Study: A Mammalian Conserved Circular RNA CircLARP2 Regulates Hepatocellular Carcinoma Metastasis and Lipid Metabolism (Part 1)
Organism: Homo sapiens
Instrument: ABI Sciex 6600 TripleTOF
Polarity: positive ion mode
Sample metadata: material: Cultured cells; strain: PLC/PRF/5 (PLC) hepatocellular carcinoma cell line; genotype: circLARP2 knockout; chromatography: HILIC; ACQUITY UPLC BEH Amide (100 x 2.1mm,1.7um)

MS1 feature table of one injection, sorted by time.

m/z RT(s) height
1061.692 314 1.6e4
979.689 314 1.5e4
1101.009 314 1.2e4
1171.701 314 1.1e4
1142.006 314 1.0e4
1183.005 314 9.0e3
897.688 314 8.6e3
353.003 314 8.3e3
1089.701 314 8.1e3
1117.360 314 7.0e3
1183.509 314 5.4e3
1179.016 314 4.9e3
1192.026 314 2.8e3
1042.341 314 2.6e3
1124.675 314 2.4e3
64.730 314 2.2e3
1116.696 314 1.6e4
732.491 314 1.2e4
952.684 314 1.0e4
773.494 314 9.9e3
896.498 314 9.0e3
764.018 314 8.3e3
953.017 314 7.4e3
315.001 314 5.4e3
1015.008 314 4.9e3
870.690 314 3.3e3
527.489 314 3.2e3
1125.020 314 2.4e3
1150.775 314 2.2e3
1172.543 315 8.3e3
1101.509 315 6.7e3
980.355 315 5.6e3
898.022 315 5.4e3
272.005 315 4.1e3
933.004 315 3.7e3
1179.353 315 3.5e3
989.982 315 3.2e3
349.915 315 2.9e3
677.896 315 2.5e3
768.998 315 2.3e3
160.036 315 2.1e3
885.522 315 1.0e4
1171.368 315 8.9e3
1060.508 315 8.2e3
758.642 315 5.9e3
312.043 315 5.3e3
558.050 315 4.9e3
1097.007 315 4.5e3
898.358 315 3.3e3
476.042 315 2.5e3
336.042 315 2.4e3
691.993 316 5.7e3
558.044 316 4.9e3
233.062 316 4.9e3
953.031 316 4.3e3
1132.030 316 3.8e3
847.026 316 3.1e3
871.992 316 3.1e3
106.996 316 3.1e3
886.057 316 2.5e3
804.014 316 2.4e3
929.035 316 2.4e3
748.985 316 2.3e3
526.989 317 1.3e4
568.486 317 7.4e3
432.658 317 4.4e3
814.998 317 3.9e3
1022.991 317 3.8e3
561.013 317 3.0e3
601.014 317 2.4e3
677.905 317 2.4e3
1085.640 317 2.4e3
529.022 317 2.2e3
722.048 317 2.2e3
595.977 317 2.1e3
268.167 317 1.8e4
818.959 317 2.3e3
148.031 317 2.3e3
514.406 318 3.4e3
828.998 319 3.1e3
269.801 319 2.6e3
691.493 319 1.0e4
277.089 319 5.3e3
390.994 319 3.5e3
266.110 319 2.8e3
1031.485 319 2.3e3
353.003 320 8.9e3
789.993 320 2.5e3
595.969 320 2.5e3
937.504 321 1.1e4
572.060 321 4.0e3
993.004 321 2.3e3
1035.994 321 2.2e3
532.976 321 4.9e3
547.046 321 4.3e3
859.990 321 3.9e3
650.492 322 1.1e4
818.974 322 8.5e3
720.514 322 7.9e3
654.965 322 7.2e3
900.966 322 7.1e3
244.951 322 6.6e3
383.045 322 6.4e3
982.978 322 5.0e3
629.048 322 4.9e3
732.994 322 4.9e3
760.024 322 4.8e3
736.965 322 4.5e3
868.985 322 4.4e3
492.952 322 4.3e3
449.980 322 4.1e3
301.036 322 3.8e3
345.018 322 2.8e3
617.999 322 2.4e3
820.967 322 2.4e3
696.984 322 2.2e3
609.490 323 1.2e4
328.029 323 6.0e3
432.012 323 6.0e3
219.032 323 5.3e3
596.018 323 5.0e3
678.019 323 4.7e3
500.988 323 3.9e3
1104.997 323 3.4e3
864.007 323 3.3e3
1020.001 323 2.9e3
298.026 323 2.6e3
610.983 323 2.5e3
1031.987 323 1.5e4
896.506 323 9.3e3
514.011 323 6.3e3
350.009 323 6.3e3
1071.978 323 4.9e3
654.957 323 4.4e3
1064.978 323 3.5e3
450.977 323 3.3e3
672.992 323 3.2e3
544.033 323 2.7e3
160.032 323 2.3e3
135.002 323 2.1e3
226.105 323 2.1e3
1060.000 324 9.3e3
1031.492 324 6.7e3
431.658 324 4.6e3
692.003 324 3.0e3
664.993 324 2.9e3
254.981 324 2.8e3
700.004 324 2.7e3
747.007 324 2.2e3
590.996 324 2.2e3
526.986 325 1.9e4
1194.989 325 1.6e4
1071.992 325 6.1e3
527.485 325 4.7e3
949.482 325 4.7e3
524.955 325 4.0e3
773.995 325 3.4e3
120.099 325 2.8e3
299.012 325 2.5e3
595.981 325 2.5e3
612.982 325 1.6e4
989.983 325 1.1e4
826.475 325 8.1e3
1153.989 325 6.7e3
531.983 325 6.5e3
908.485 325 6.1e3
532.979 325 5.7e3
990.481 325 5.3e3
1083.966 325 5.3e3
286.974 325 5.1e3
826.980 325 4.0e3
266.114 325 3.8e3
540.966 325 3.6e3
582.992 325 3.4e3
326.054 325 3.4e3
777.991 325 3.3e3
545.014 325 3.2e3
860.007 325 3.2e3
688.962 325 3.0e3
390.045 325 2.8e3
934.966 325 2.7e3
181.009 325 2.3e3
657.977 325 2.2e3
743.973 326 1.6e4
907.980 326 1.6e4
568.490 326 9.6e3
703.473 326 7.2e3
867.484 326 6.2e3
1124.962 326 5.0e3
1165.964 326 4.9e3
785.471 326 4.7e3
698.980 326 3.2e3
1177.950 326 3.0e3
490.961 326 3.0e3
616.975 326 2.5e3
780.977 326 2.3e3
579.966 326 1.7e4
1054.949 326 8.7e3
497.971 326 8.0e3
1042.964 326 7.3e3
